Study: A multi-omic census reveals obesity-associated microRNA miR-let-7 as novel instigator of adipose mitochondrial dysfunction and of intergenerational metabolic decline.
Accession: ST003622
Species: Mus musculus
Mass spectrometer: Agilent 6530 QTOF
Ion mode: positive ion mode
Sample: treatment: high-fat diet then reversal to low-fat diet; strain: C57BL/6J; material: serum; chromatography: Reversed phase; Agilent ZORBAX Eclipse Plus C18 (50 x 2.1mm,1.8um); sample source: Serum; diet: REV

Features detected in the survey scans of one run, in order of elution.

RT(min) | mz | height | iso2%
4.90 | 304.191 | 4.2e3 | -
4.90 | 980.618 | 3.6e3 | -
4.90 | 392.250 | 1.4e3 | -
4.90 | 174.113 | 3.6e3 | -
4.90 | 405.038 | 6.8e2 | -
4.91 | 389.076 | 2.8e3 | -
4.91 | 1039.617 | 7.0e2 | -
4.93 | 247.109 | 1.4e3 | -
4.94 | 247.107 | 1.4e3 | -
4.94 | 137.133 | 1.1e3 | -
4.94 | 980.769 | 9.9e2 | -
4.94 | 792.839 | 6.8e2 | -
4.96 | 143.032 | 1.1e3 | -
4.97 | 1021.373 | 1.2e3 | -
4.98 | 807.078 | 7.2e2 | -
4.98 | 461.158 | 1.5e3 | -
4.98 | 1021.086 | 1.1e3 | -
4.98 | 968.494 | 7.1e2 | -
4.99 | 326.156 | 1.6e3 | -
4.99 | 968.692 | 6.8e2 | -
4.99 | 483.197 | 7.7e2 | -
4.99 | 807.253 | 6.8e2 | -
5.01 | 337.167 | 1.0e3 | -
5.01 | 843.203 | 3.2e3 | 21
5.01 | 125.000 | 2.6e3 | -
5.01 | 827.235 | 2.4e3 | 20
5.01 | 77.039 | 1.1e3 | -
5.01 | 165.091 | 9.3e2 | -
5.01 | 209.118 | 6.8e2 | -
5.02 | 449.066 | 2.2e3 | -
5.02 | 418.351 | 1.1e3 | -
5.02 | 337.161 | 1.1e3 | -
5.02 | 845.841 | 1.1e3 | -
5.02 | 845.620 | 1.3e3 | -
5.02 | 848.379 | 9.0e2 | -
5.02 | 855.234 | 9.0e2 | -
5.03 | 455.087 | 7.3e2 | -
5.04 | 867.367 | 2.5e3 | -
5.04 | 423.196 | 1.7e3 | -
5.04 | 158.003 | 7.8e2 | -
5.04 | 855.222 | 7.7e2 | -
5.05 | 505.181 | 1.9e3 | -
5.05 | 354.157 | 7.6e2 | -
5.06 | 549.205 | 1.4e3 | -
5.06 | 114.066 | 1.2e3 | -
5.08 | 260.164 | 1.9e3 | -
5.08 | 722.699 | 6.8e2 | -
5.09 | 937.275 | 3.8e3 | 23
5.09 | 493.092 | 2.7e3 | -
5.09 | 931.256 | 2.2e3 | -
5.09 | 915.284 | 1.8e3 | -
5.09 | 143.033 | 1.1e3 | -
5.09 | 381.190 | 1.0e3 | -
5.09 | 943.275 | 8.2e2 | -
5.09 | 899.314 | 7.2e2 | -
5.09 | 239.064 | 6.8e2 | -
5.09 | 125.000 | 2.4e3 | -
5.09 | 77.039 | 1.3e3 | -
5.09 | 165.090 | 1.3e3 | -
5.09 | 381.185 | 8.4e2 | -
5.10 | 137.132 | 1.6e3 | -
5.12 | 968.798 | 1.7e3 | -
5.12 | 968.591 | 2.2e3 | -
5.15 | 1019.305 | 7.6e2 | -
5.16 | 1009.354 | 4.2e3 | 20
5.16 | 537.119 | 2.1e3 | -
5.16 | 500.222 | 1.9e3 | -
5.16 | 543.140 | 1.5e3 | -
5.16 | 1025.330 | 1.2e3 | -
5.16 | 165.092 | 7.5e2 | -
5.17 | 858.693 | 6.9e2 | -
5.18 | 185.114 | 1.5e3 | -
5.18 | 958.087 | 7.1e2 | -
5.19 | 163.133 | 3.6e3 | -
5.19 | 550.471 | 1.2e3 | -
5.19 | 957.751 | 9.2e2 | -
5.20 | 291.076 | 1.5e3 | -
5.20 | 288.217 | 1.5e3 | -
5.20 | 124.999 | 1.5e3 | -
5.20 | 107.071 | 1.1e3 | -
5.20 | 536.763 | 4.1e3 | -
5.20 | 581.143 | 3.0e3 | -
5.20 | 169.025 | 8.9e2 | -
5.22 | 587.164 | 2.7e3 | -
5.22 | 141.957 | 8.5e2 | -
5.22 | 586.295 | 1.0e3 | -
5.23 | 158.002 | 1.5e3 | -
5.23 | 313.090 | 1.4e3 | -
5.24 | 305.103 | 7.2e2 | -
5.25 | 625.167 | 2.1e3 | -
5.25 | 617.224 | 2.0e3 | -
5.25 | 631.190 | 3.7e3 | -
5.25 | 248.167 | 1.3e3 | -
5.27 | 335.102 | 8.5e2 | -
5.27 | 351.122 | 6.9e2 | -
5.28 | 151.095 | 1.7e3 | -
5.28 | 669.194 | 1.1e3 | -
5.28 | 675.216 | 2.4e3 | -
5.28 | 461.154 | 1.3e3 | -
5.29 | 1000.258 | 2.7e3 | -
